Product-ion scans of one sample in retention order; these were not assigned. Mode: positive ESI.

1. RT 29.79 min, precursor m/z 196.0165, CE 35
178.1998 = 64; 177.1065 = 43; 154.9079 = 516;
150.9921 = 68; 139.0595 = 153; 138.0972 = 999;
133.1730 = 51; 88.9692 = 40

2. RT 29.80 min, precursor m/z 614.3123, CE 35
604.9214 = 358; 597.2375 = 283; 596.2092 = 999;
582.9820 = 176; 580.2687 = 397; 572.6353 = 291;
569.7774 = 144; 568.3377 = 534; 549.9947 = 100;
546.8800 = 41; 528.8360 = 58; 518.4003 = 191;
517.0407 = 138; 490.2817 = 159; 487.8811 = 282;
485.8859 = 71; 467.2917 = 146; 355.2205 = 62;
293.0595 = 45

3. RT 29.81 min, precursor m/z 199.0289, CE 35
180.9714 = 97; 180.1498 = 51; 157.9432 = 999;
156.1686 = 47; 135.0487 = 80; 128.0474 = 125;
125.1008 = 103; 121.0310 = 204; 114.0443 = 98;
110.9875 = 297; 109.1378 = 49; 106.9954 = 230;
100.1314 = 134; 97.0770 = 362; 95.0459 = 230;
93.1008 = 172; 86.0876 = 85; 84.0965 = 47;
82.9903 = 370; 82.0883 = 56; 80.9643 = 181;
79.0278 = 68; 71.0424 = 46; 68.9133 = 222;
66.9603 = 71

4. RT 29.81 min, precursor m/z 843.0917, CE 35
825.1039 = 526; 817.9255 = 839; 787.4975 = 951;
473.3087 = 999

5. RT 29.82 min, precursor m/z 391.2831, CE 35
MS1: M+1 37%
385.7066 = 62; 382.8080 = 80; 375.3089 = 84;
374.2735 = 192; 350.8939 = 183; 347.8582 = 89;
329.1903 = 48; 302.9681 = 42; 279.9447 = 181;
278.7543 = 99; 167.9666 = 260; 166.8810 = 129;
149.9899 = 484; 149.0288 = 999

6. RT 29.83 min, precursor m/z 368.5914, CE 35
350.9845 = 95; 350.1415 = 240; 345.0536 = 73;
328.3256 = 68; 327.1555 = 999; 322.8994 = 49;
321.9569 = 197; 288.7859 = 99; 191.2341 = 41

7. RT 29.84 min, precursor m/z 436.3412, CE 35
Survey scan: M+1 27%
417.8886 = 43; 395.0116 = 44; 391.1286 = 999

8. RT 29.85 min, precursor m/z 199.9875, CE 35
158.8531 = 999

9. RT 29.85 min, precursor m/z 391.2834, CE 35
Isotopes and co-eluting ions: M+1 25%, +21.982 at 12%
383.4745 = 90; 374.9235 = 69; 374.0710 = 163;
373.0897 = 205; 355.9089 = 45; 351.0859 = 85;
346.9817 = 100; 345.9876 = 60; 325.9228 = 48;
319.1705 = 68; 290.0801 = 76; 280.0949 = 240;
279.1636 = 189; 167.9304 = 207; 166.9705 = 371;
150.0724 = 690; 149.0512 = 999

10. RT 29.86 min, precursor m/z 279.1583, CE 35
261.0052 = 115; 255.8547 = 41; 237.8095 = 308;
234.9524 = 45; 222.9645 = 44; 204.7691 = 999;
166.9720 = 379; 148.9547 = 596

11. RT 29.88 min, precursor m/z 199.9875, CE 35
159.0096 = 999

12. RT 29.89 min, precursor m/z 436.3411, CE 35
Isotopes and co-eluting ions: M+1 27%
417.9836 = 84; 394.8878 = 53; 391.1552 = 999;
278.8387 = 40

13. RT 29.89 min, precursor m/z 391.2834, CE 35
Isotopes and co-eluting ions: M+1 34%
374.8815 = 109; 373.8560 = 182; 371.6577 = 95;
357.0369 = 78; 354.1038 = 58; 350.9670 = 134;
346.9475 = 83; 332.2015 = 40; 298.2087 = 55;
297.0092 = 58; 288.1796 = 94; 280.1848 = 114;
278.0045 = 50; 260.8349 = 152; 167.8824 = 94;
166.8300 = 240; 150.1568 = 574; 149.0389 = 999

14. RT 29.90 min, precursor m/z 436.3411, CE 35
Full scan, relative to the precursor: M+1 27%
419.3089 = 303; 409.3379 = 47; 400.7346 = 66;
395.8687 = 99; 392.0033 = 999; 391.0516 = 195;
382.8599 = 42; 377.4160 = 44; 150.1018 = 88

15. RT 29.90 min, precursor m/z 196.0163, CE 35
178.1186 = 177; 154.8864 = 654; 151.0248 = 58;
139.0571 = 133; 137.9681 = 999; 132.9893 = 49;
89.9773 = 41; 88.9772 = 56

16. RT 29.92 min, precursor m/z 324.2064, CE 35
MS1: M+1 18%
268.1619 = 999

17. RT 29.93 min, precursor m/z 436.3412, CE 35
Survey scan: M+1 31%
390.9573 = 999

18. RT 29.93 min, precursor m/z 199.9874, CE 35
158.9074 = 999

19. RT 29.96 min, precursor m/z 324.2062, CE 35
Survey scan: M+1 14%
268.1699 = 999

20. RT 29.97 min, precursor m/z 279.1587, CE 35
261.0412 = 89; 237.9607 = 393; 237.1265 = 64;
236.0582 = 40; 204.8293 = 999; 201.1549 = 40;
166.9781 = 441; 148.9556 = 373

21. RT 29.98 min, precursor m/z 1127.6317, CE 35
1109.6211 = 688; 1048.6543 = 999; 1014.7821 = 871

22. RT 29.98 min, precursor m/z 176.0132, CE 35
161.0569 = 47; 157.9911 = 999; 152.8089 = 127;
148.1262 = 86; 136.9925 = 97; 134.8927 = 837;
129.9905 = 81

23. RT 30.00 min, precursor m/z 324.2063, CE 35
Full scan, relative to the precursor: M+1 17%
268.1530 = 999

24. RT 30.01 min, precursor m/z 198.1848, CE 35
181.0787 = 130; 180.0169 = 491; 163.1203 = 190;
156.9275 = 756; 142.0318 = 131; 139.1216 = 208;
135.0580 = 99; 128.0688 = 284; 125.0446 = 259;
124.0857 = 118; 123.1144 = 75; 121.1014 = 586;
113.9863 = 405; 108.9957 = 126; 107.0286 = 752;
100.0582 = 282; 97.0116 = 946; 95.1159 = 627;
93.0255 = 509; 86.0371 = 214; 83.9759 = 87;
83.0588 = 999; 82.0321 = 83; 81.0296 = 646;
78.9956 = 267; 71.9981 = 155; 69.0170 = 683;
66.9989 = 146

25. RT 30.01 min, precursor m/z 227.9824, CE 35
186.8725 = 999

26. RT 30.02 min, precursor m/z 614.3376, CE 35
599.5883 = 207; 598.6791 = 151; 597.4899 = 101;
596.7508 = 664; 595.8892 = 846; 588.3652 = 420;
587.1533 = 488; 578.7532 = 177; 577.7264 = 456;
572.8770 = 533; 570.0049 = 216; 568.9741 = 372;
567.8138 = 999; 389.7183 = 50; 268.7788 = 144;
231.0532 = 149

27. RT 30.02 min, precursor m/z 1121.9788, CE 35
991.1213 = 280; 990.2426 = 999; 891.3223 = 74;
890.3304 = 273; 879.1423 = 124; 878.1357 = 183;
870.0920 = 42; 858.0538 = 66; 778.0032 = 96;
678.2518 = 80; 666.1191 = 49

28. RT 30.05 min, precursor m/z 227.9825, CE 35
186.8907 = 999

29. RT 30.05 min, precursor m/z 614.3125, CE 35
605.0587 = 131; 596.7995 = 185; 596.0182 = 999;
586.6330 = 135; 581.0754 = 63; 574.1956 = 113;
570.8220 = 218; 567.3123 = 96; 554.7983 = 149;
550.7366 = 52; 525.0212 = 182; 506.7820 = 52;
504.7526 = 122; 467.7875 = 99; 464.3062 = 158;
269.3250 = 190

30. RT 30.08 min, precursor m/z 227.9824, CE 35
186.9422 = 999

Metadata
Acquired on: LTQ-FT (Thermo Fisher Scientific)
This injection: blank or medium control
Data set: LC-MS analysis of parsley
Accession: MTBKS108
